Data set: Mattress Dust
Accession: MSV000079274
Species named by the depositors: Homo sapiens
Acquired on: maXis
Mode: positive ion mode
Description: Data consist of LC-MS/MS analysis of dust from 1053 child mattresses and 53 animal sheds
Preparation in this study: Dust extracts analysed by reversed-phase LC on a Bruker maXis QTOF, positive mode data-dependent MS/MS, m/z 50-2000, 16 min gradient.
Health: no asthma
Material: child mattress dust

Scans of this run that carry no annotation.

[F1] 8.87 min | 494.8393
Mz: [133.0860,144.0750,166.0904,175.0915,265.1577,289.1636,333.1855,377.2099,399.2687]
I: [63,100,33,29,25,49,54,27,25]

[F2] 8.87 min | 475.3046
Mz: [133.0866,144.0765,177.1128,178.1138,289.1578,311.2899,375.2079,377.2120,472.2936,472.8065,473.3412,475.3048]
I: [9,8,13,5,7,4,6,8,10,5,23,100]

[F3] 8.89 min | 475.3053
Mz: [133.0861,166.0877,177.1125,282.2818,333.1809,334.1833,472.3081,472.7933,473.3466,475.3054]
I: [9,12,10,8,8,8,7,11,29,100]

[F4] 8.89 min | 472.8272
Mz: [133.0855,144.0769,177.1125,221.1306,311.2885,333.1833,377.2094,435.2113,437.2341,463.2441]
I: [100,68,87,41,58,92,45,55,62,43]

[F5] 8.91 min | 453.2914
Mz: [133.0906,177.1150,443.2903,453.2916]
I: [6,10,6,100]

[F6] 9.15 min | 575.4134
Mz: [575.4134,575.8612]
I: [100,1]

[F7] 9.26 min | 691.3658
Mz: [285.2724,571.4219,691.3659]
I: [2,3,100]

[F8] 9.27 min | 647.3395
Mz: [133.0859,527.3947,645.4158,647.3384]
I: [2,5,22,100]

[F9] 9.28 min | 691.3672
Mz: [571.4137,689.4245,691.3675]
I: [6,3,100]

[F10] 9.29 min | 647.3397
Mz: [527.4014,528.3976,645.4138,647.3398]
I: [10,5,50,100]

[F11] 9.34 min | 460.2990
Mz: [144.0748,335.1429,457.2849,457.3479,458.2983,458.3547,460.2970]
I: [21,24,27,54,31,38,100]

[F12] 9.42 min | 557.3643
Mz: [201.1110,311.2925,312.2974,413.2453,554.8699,555.3605,555.8602,557.3656]
I: [12,15,2,3,3,3,3,100]

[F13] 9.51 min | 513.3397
Mz: [350.2558,369.2240,511.3290,513.3390]
I: [2,3,2,100]

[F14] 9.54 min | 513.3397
Mz: [511.3344,513.3382]
I: [6,100]

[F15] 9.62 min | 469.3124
Mz: [255.2326,325.1984,413.3203,469.3117]
I: [2,2,2,100]

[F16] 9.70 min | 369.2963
Mz: [149.0223,283.2596,311.2975,324.3229,354.3332,369.2957]
I: [5,9,7,14,8,100]

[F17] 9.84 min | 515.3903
Mz: [240.1549,515.3907]
I: [2,100]

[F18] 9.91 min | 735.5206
Mz: [735.5209]
I: [100]

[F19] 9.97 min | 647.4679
Mz: [646.3857,647.4683]
I: [1,100]

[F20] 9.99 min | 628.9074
Mz: [283.2617,284.2657,311.2896,628.9016]
I: [100,38,29,68]

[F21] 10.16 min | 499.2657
Mz: [142.9386,419.3119,496.8288,497.3391,499.2654]
I: [15,4,7,5,100]

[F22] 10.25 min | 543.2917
Mz: [142.9382,423.3445,424.3322,541.3733,543.2911]
I: [11,6,4,7,100]

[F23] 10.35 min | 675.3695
Mz: [555.4240,675.3704]
I: [6,100]

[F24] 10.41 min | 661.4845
Mz: [659.4732,661.4838]
I: [4,100]

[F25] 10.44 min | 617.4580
Mz: [615.4186,617.4596]
I: [3,100]

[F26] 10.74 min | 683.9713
Mz: [133.0851,166.0906,167.0893,177.1115,188.1025,232.1275,375.1948]
I: [100,53,45,98,42,52,40]

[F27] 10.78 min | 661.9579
Mz: [133.0854,144.0753,166.0896,177.1111,243.1192,659.4709]
I: [31,19,15,22,10,100]

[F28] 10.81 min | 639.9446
Mz: [133.0859,144.0776,161.1172,166.0863,177.1111,188.1021,221.1378,232.1274,265.1681,333.1897,375.1901,377.2163,485.3392]
I: [100,44,22,52,72,25,54,29,27,40,23,44,25]

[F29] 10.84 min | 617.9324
Mz: [124.0783,133.0850,144.0771,166.0875,177.1133,188.1088,221.1387,265.1653,289.1548,331.1732,333.1872,377.2135,421.2425,613.3369,615.4457]
I: [7,43,28,25,25,19,13,7,9,9,10,13,9,10,100]

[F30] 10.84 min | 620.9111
Mz: [133.0862,144.0749,166.0897,177.1144,188.1012,221.1351,334.1976,377.2038,620.9120]
I: [5,6,5,12,7,7,7,6,100]

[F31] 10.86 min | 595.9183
Mz: [133.0846,144.0767,166.0894,177.1087,188.1031,210.1141,221.1350,311.2897,377.2074]
I: [86,100,43,76,32,27,26,26,37]

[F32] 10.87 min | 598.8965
Mz: [133.0838,144.0795,166.0929,333.1877,598.8966]
I: [4,14,7,8,100]

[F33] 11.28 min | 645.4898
Mz: [643.4710,645.4906]
I: [1,100]
